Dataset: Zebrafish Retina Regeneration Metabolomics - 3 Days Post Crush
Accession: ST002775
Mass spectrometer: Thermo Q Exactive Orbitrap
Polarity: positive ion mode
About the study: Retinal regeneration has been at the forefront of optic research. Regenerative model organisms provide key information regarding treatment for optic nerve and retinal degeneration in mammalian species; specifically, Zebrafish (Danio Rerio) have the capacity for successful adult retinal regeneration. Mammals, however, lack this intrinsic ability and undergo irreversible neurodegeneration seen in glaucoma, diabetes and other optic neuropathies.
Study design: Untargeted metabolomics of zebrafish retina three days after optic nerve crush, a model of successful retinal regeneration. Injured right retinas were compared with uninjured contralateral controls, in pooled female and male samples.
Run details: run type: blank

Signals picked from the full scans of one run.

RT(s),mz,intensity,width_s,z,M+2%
165,284.331,1.5e5,48,-,-
166,360.362,1.5e5,111,-,-
166,108.083,8.1e4,19,-,-
166,368.425,6.1e4,45,-,-
169,268.104,8.4e4,9,-,-
170,108.081,1.3e7,14,-,-
170,286.310,1.6e5,46,1,-
170,188.007,1.3e5,102,-,-
170,304.300,8.4e4,54,-,-
171,131.962,5.6e4,64,-,-
172,256.300,3.1e5,45,1,-
173,432.280,6.5e4,48,-,-
175,137.107,9.2e4,41,-,-
178,137.046,1.1e6,7,1,-
178,159.028,9.4e4,6,-,-
178,128.076,5.6e4,108,-,-
179,130.159,1.6e6,52,1,-
179,163.133,1.3e6,9,-,-
179,212.201,1.5e5,77,-,-
179,157.170,7.7e4,42,-,-
179,402.357,7.4e4,40,-,-
179,128.071,6.9e4,27,-,-
179,70.066,6.3e4,107,-,-
179,430.389,5.9e4,28,-,-
180,304.284,9.9e4,30,-,-
181,183.194,2.5e5,51,-,-
181,258.279,6.3e4,38,-,-
182,122.097,2.2e7,18,-,-
182,84.081,5.8e6,5,-,-
182,230.248,1.9e5,42,1,-
183,108.081,1.2e7,12,-,-
183,149.117,4.0e5,10,-,-
183,288.289,2.5e5,111,1,-
183,274.274,6.3e4,38,-,-
184,129.102,6.4e4,96,-,-
185,299.162,9.0e4,19,-,-
185,272.258,6.5e4,52,-,-
186,84.081,6.4e6,5,-,-
186,163.133,1.2e6,4,-,-
187,299.061,5.7e4,76,-,-
188,235.205,8.4e4,90,-,-
188,121.065,7.2e4,65,-,-
189,122.097,2.3e7,5,-,-
189,217.107,5.7e6,12,-,-
189,163.133,1.1e6,26,-,-
189,139.050,1.8e5,8,-,-
190,84.081,6.9e6,3,-,-
190,244.227,6.3e4,52,-,-
190,114.094,6.1e4,7,-,-
192,114.074,1.2e5,64,-,-
194,122.097,1.9e7,9,-,-
194,108.081,8.1e6,4,-,-
194,84.081,6.8e6,6,-,-
194,221.153,2.7e5,80,-,-
195,189.073,1.7e5,7,-,-
195,167.091,5.9e4,4,-,-
196,122.099,1.2e5,30,-,-
196,107.049,7.4e4,68,-,-
197,301.285,6.6e4,20,-,-
199,139.050,1.5e5,8,-,-
199,318.264,7.6e4,29,-,-
200,297.082,2.8e5,74,-,-
201,122.097,1.6e7,5,-,-
202,82.066,5.9e4,64,-,-
203,84.081,7.0e6,10,1,-
203,217.107,5.6e6,5,-,-
203,316.321,7.1e4,112,-,-
204,127.073,1.2e6,151,-,-
204,223.063,2.5e5,80,-,-
204,75.045,8.1e4,72,-,-
204,298.082,6.3e4,75,-,-
206,84.081,6.7e6,5,-,-
206,128.071,6.2e4,10,-,-
207,217.107,5.6e6,7,-,-
207,427.389,7.3e4,22,-,-
208,114.066,8.4e5,8,1,-
209,399.358,2.0e5,27,-,-
209,198.160,8.4e4,17,-,-
211,84.081,6.5e6,13,-,-
211,343.295,1.5e6,23,1,-
211,240.232,1.5e5,23,-,-
212,371.326,5.3e5,24,1,-
214,108.081,5.6e6,4,-,-
216,315.264,2.2e5,19,1,-
216,184.144,8.7e4,36,-,-
216,334.222,7.1e4,38,-,-
216,137.107,5.6e4,29,-,-
218,118.123,8.8e4,115,-,-
218,314.214,5.7e4,18,-,-
219,217.107,5.4e6,13,-,-
219,163.133,9.1e5,67,-,-
220,108.081,5.3e6,5,-,-
220,162.907,8.4e4,66,-,-
222,184.170,1.0e5,15,-,-
223,287.233,4.6e5,15,1,-
225,82.945,2.3e5,154,-,-
225,139.050,1.0e5,49,-,-
225,206.055,6.4e4,111,-,-
227,84.081,5.0e6,12,-,-
227,108.081,5.0e6,28,-,-
228,170.129,8.5e4,45,-,-
228,243.099,5.8e4,54,-,-
230,84.081,4.4e6,6,-,-
231,217.107,5.1e6,6,-,-
231,142.948,2.2e5,142,-,-
231,113.071,6.0e4,108,-,-
234,185.117,5.8e4,13,-,-
235,84.081,4.0e6,25,-,-
235,202.180,1.1e5,72,-,-
236,125.071,1.6e5,105,-,-
236,156.113,1.5e5,61,-,-
238,122.097,7.5e6,6,-,-
238,90.092,1.2e6,67,1,-
241,259.202,7.4e4,6,-,-
245,163.123,9.9e4,35,-,-
247,241.203,5.2e5,3,-,-
247,137.046,2.9e5,7,-,-
247,291.070,5.7e4,6,-,-
249,157.097,5.7e4,57,-,-
250,114.092,6.7e6,4,-,-
250,122.097,6.6e6,4,-,-
250,152.057,5.6e5,6,-,-
250,190.013,9.7e4,6,-,-
250,174.039,9.0e4,5,-,-
250,158.922,7.3e4,38,-,-
251,86.061,1.5e5,43,-,-
251,142.098,1.2e5,42,-,-
252,134.118,1.4e5,82,-,-
252,139.915,7.2e4,32,-,-
253,122.097,6.3e6,8,-,-
254,286.771,6.0e4,34,-,-
255,114.894,1.6e5,32,-,-
255,123.941,7.5e4,40,-,-
259,114.092,6.2e6,7,-,-
259,122.097,5.5e6,6,-,-
259,98.919,2.0e5,60,-,-
259,120.102,6.9e4,24,-,-
260,164.128,5.5e5,60,-,-
260,170.854,6.2e4,32,-,-
261,96.922,4.8e5,59,-,-
261,116.891,6.0e4,36,-,-
262,112.896,9.5e5,35,-,-
262,114.893,3.5e5,35,-,-
263,217.107,5.0e6,20,-,-
263,270.797,7.7e4,60,-,-
263,288.768,7.6e4,35,-,-
264,145.108,7.5e4,5,-,-
266,114.078,6.7e4,8,-,-
267,104.107,1.0e6,8,1,-
267,180.904,1.3e5,74,-,-
267,212.839,9.9e4,60,-,-
268,214.836,8.5e4,63,-,-
270,150.112,9.0e5,8,1,-
271,217.107,5.0e6,17,-,-
271,272.794,9.8e4,57,-,-
273,243.183,3.3e5,6,-,-
275,196.865,1.3e5,42,-,-
275,265.138,1.3e5,3,-,-
275,198.862,1.2e5,47,-,-
275,118.061,8.2e4,4,-,-
275,115.087,6.2e4,10,-,-
277,106.087,8.9e5,8,1,-
277,80.948,6.0e5,156,-,-
277,254.824,1.0e5,35,-,-
277,258.818,7.4e4,29,-,-
278,114.092,6.1e6,5,-,-
278,140.903,1.1e5,34,-,-
278,173.916,9.9e4,40,-,-
278,190.848,9.8e4,42,-,-
278,250.804,7.6e4,29,-,-
279,146.165,8.7e5,10,1,-
279,115.958,1.0e5,37,-,-
279,132.890,7.3e4,43,-,-
279,129.139,6.5e4,10,-,-
279,248.807,6.0e4,29,-,-
280,114.092,6.3e6,13,-,-
280,138.906,1.7e5,40,-,-
281,256.821,1.3e5,44,-,-
282,166.086,7.5e4,29,-,-
283,172.106,1.1e5,9,-,-
286,198.087,6.3e4,50,-,-
286,154.880,6.2e4,61,-,-
289,217.107,4.7e6,4,-,-
289,192.845,9.5e4,36,-,-
290,175.913,5.7e4,44,-,-
291,143.154,2.5e5,80,-,-
291,234.170,1.0e5,141,-,-
292,217.107,4.6e6,6,-,-
301,217.107,4.6e6,6,-,-
301,171.186,8.4e4,70,-,-
304,125.986,4.8e5,54,-,-
304,156.077,1.8e5,64,-,-
305,262.165,9.2e4,62,-,-
306,143.997,1.1e5,47,-,-
306,166.107,8.1e4,62,-,-
307,114.092,5.8e6,4,-,-
307,167.013,2.4e5,54,-,-
307,84.960,1.3e5,37,-,-
309,217.107,4.7e6,8,-,-
313,87.092,1.4e5,87,-,-
313,142.918,7.4e4,37,-,-
316,250.201,5.8e4,88,-,-
318,181.139,2.3e5,30,-,-
318,175.119,5.9e4,29,-,-
319,114.092,5.7e6,6,-,-
319,231.084,8.3e4,9,-,-
319,222.889,5.9e4,31,-,-
320,164.930,2.1e5,130,-,-
320,107.967,1.5e5,35,-,-
322,206.894,7.4e4,28,-,-
323,100.113,4.4e5,117,-,-
325,145.170,3.3e5,84,1,-
325,232.896,7.6e4,25,-,-
329,115.123,4.8e5,83,-,-
329,278.893,9.0e4,28,-,-
331,217.107,4.8e6,8,-,-
331,152.947,1.4e5,34,-,-
331,313.882,1.2e5,34,-,-
333,278.903,1.7e5,27,-,-
334,424.868,6.8e4,20,-,-
334,236.939,6.2e4,46,-,-
336,114.092,5.6e6,3,-,-
336,431.852,8.9e4,26,-,-
336,381.869,7.7e4,20,-,-
338,300.885,1.0e5,23,-,-
338,193.974,6.3e4,31,-,-
339,162.907,1.0e5,26,-,-
339,263.899,9.9e4,21,-,-
339,284.814,7.1e4,4,-,-
339,144.102,6.3e4,32,-,-
340,220.934,2.0e5,26,-,-
341,90.977,1.6e6,14,-,-
342,288.922,2.8e5,20,-,-
342,167.154,2.4e5,64,1,-
343,169.170,9.6e4,67,-,-
343,356.909,8.0e4,15,-,-
344,226.951,7.8e6,5,-,-
344,217.107,4.7e6,9,-,-
344,141.139,2.2e5,59,1,-
344,270.977,2.0e5,15,-,-
344,424.896,7.2e4,12,-,-
345,90.977,2.0e6,12,-,-
345,158.964,1.9e6,6,-,-
345,118.086,9.5e5,12,1,-
345,204.134,4.9e5,290,-,-
345,242.925,2.8e5,13,-,-
345,146.092,1.8e5,10,-,-
345,194.118,9.4e4,12,-,-
345,378.900,7.2e4,10,-,-
345,446.887,7.0e4,10,-,-
346,139.123,4.9e5,68,-,-
346,206.139,4.5e5,9,1,-
346,140.068,5.7e4,8,-,-
347,362.926,1.4e6,10,1,2
347,498.901,7.2e5,9,1,-
347,205.068,4.8e5,8,1,-
347,294.939,4.6e5,10,-,-
347,634.876,3.4e5,9,1,-
347,838.838,1.6e5,8,-,-
347,173.078,1.6e5,16,-,-
347,203.052,1.3e5,7,-,-
347,217.068,1.1e5,7,-,-
347,209.073,7.1e4,6,-,-
347,128.068,7.0e4,13,-,-
347,906.825,6.7e4,7,-,-
348,226.951,8.3e6,7,1,1
348,430.914,1.5e6,10,1,3
348,566.888,5.1e5,9,1,-
348,702.863,3.0e5,8,1,-
348,770.851,1.8e5,8,-,-
348,540.889,1.7e5,10,-,-
348,608.876,1.5e5,9,-,-
349,157.084,2.9e5,39,-,-
349,111.092,1.6e5,84,-,-
349,204.123,8.6e4,8,-,-
349,141.063,7.6e4,8,-,-
349,556.860,7.1e4,10,-,-
349,624.847,6.4e4,8,-,-
349,252.876,6.3e4,14,-,-
350,117.139,2.7e5,90,1,-
350,104.071,2.0e5,9,-,-
350,472.902,1.8e5,9,-,-
350,352.897,1.6e5,13,-,-
350,420.885,1.5e5,13,-,-
350,138.055,1.2e5,12,-,-
350,488.872,1.0e5,10,-,-
351,144.063,6.9e5,7,1,-
351,89.108,1.6e5,152,-,-
352,216.923,6.7e5,38,-,-
352,218.920,2.3e5,28,-,-
352,436.860,1.1e5,8,-,-
352,243.942,9.9e4,51,-,-
353,217.107,5.0e6,16,-,-
353,122.081,7.0e5,6,-,-
354,135.003,3.1e5,54,-,-
354,72.081,2.0e5,277,-,-
354,317.902,6.7e4,35,-,-
356,80.948,3.1e5,62,-,-
356,82.945,1.1e5,62,-,-
356,223.988,6.7e4,80,-,-
356,206.894,6.3e4,47,-,-
358,162.907,1.6e5,10,-,-
358,138.058,9.2e4,15,-,-
358,184.889,8.6e4,27,-,-
360,277.910,2.2e5,36,-,-
360,120.048,6.1e4,14,-,-
361,345.897,9.3e4,34,-,-
361,336.861,7.4e4,52,-,-
362,346.890,6.8e4,51,-,-
363,120.987,8.7e4,47,-,-
363,424.868,7.4e4,50,-,-
364,249.915,7.2e4,57,-,-
365,113.108,2.8e6,4,-,-
367,278.903,2.8e5,54,-,-
367,300.885,1.6e5,58,-,-
368,113.108,6.2e6,3,-,-
368,114.092,5.8e6,5,-,-
371,113.108,8.1e6,6,1,-
371,132.077,1.6e6,4,-,-
371,154.059,2.0e5,4,-,-
371,136.048,1.0e5,5,-,-
371,176.041,7.1e4,4,-,-
372,114.092,6.1e6,7,-,-
372,365.105,1.4e6,4,1,-
375,113.108,7.6e6,16,-,-
375,114.092,6.0e6,5,-,-
375,217.107,5.0e6,16,-,-
376,218.936,9.2e4,55,-,-
378,198.087,2.0e5,5,-,-
380,107.967,2.3e5,64,-,-
382,83.061,1.8e5,159,-,-
383,217.107,4.9e6,12,-,-
386,162.112,3.0e5,25,1,-
388,120.003,3.1e5,8,-,-
389,113.108,7.1e6,5,-,-
389,255.978,5.7e4,8,-,-
390,133.983,8.9e4,30,-,-
390,114.105,6.4e4,39,-,-
393,156.964,1.9e5,39,-,-
393,178.946,1.7e5,39,-,-
397,191.040,9.1e4,8,-,-
397,147.076,8.1e4,8,-,-
397,169.058,6.0e4,9,-,-
398,153.024,1.7e5,9,-,-
400,217.107,4.9e6,17,-,-
401,150.014,1.2e5,10,-,-
405,278.893,7.3e4,63,-,-
407,193.974,5.6e4,67,-,-
408,157.170,7.7e4,22,-,-
409,192.024,1.7e5,8,-,-
409,214.006,1.1e5,7,-,-
410,114.092,6.1e6,5,-,-
410,148.060,2.7e5,7,-,-
410,220.934,1.9e5,68,-,-
410,152.947,1.3e5,69,-,-
410,130.050,8.6e4,22,-,-
414,222.889,1.7e5,39,-,-
414,249.907,6.7e4,23,-,-
414,224.886,6.0e4,34,-,-
415,142.948,2.5e6,8,-,-
415,232.917,2.1e5,21,-,-
416,206.055,1.2e5,143,-,-
416,180.904,7.8e4,74,-,-
416,342.847,7.2e4,14,-,-
417,320.865,6.6e4,14,-,-
419,142.948,4.1e6,6,-,-
419,164.930,1.9e6,82,-,-
419,214.969,6.8e4,19,-,-
419,306.871,5.8e4,17,-,-
420,284.889,3.8e5,49,-,-
421,124.938,2.5e5,62,-,-
421,404.847,2.1e5,30,-,-
421,127.073,1.1e5,174,-,-
423,114.092,6.4e6,26,-,-
423,308.091,1.6e5,8,-,-
423,330.073,1.0e5,7,-,-
423,524.806,7.4e4,12,-,-
423,398.830,7.0e4,47,-,-
424,217.107,5.1e6,10,-,-
425,382.865,1.1e6,23,-,-
425,202.064,1.8e5,14,-,-
425,622.783,1.5e5,19,-,-
426,496.807,1.3e5,20,-,-
426,600.801,1.2e5,16,-,-
426,274.900,1.1e5,45,-,-
426,326.014,6.5e4,50,-,-
427,217.107,5.3e6,6,-,-
427,142.948,4.3e6,14,-,-
427,240.925,2.2e5,20,-,-
427,360.883,1.4e5,18,-,-
427,177.958,1.2e5,79,-,-
427,200.049,9.6e4,22,-,-
427,132.077,5.8e4,25,-,-
427,402.840,5.7e4,16,-,-
428,502.824,2.9e5,22,-,-
428,158.922,9.9e4,25,-,-
428,480.842,9.6e4,17,-,-
428,616.766,7.4e4,17,-,-
429,164.092,1.1e5,17,-,-
429,401.106,8.6e4,21,-,-
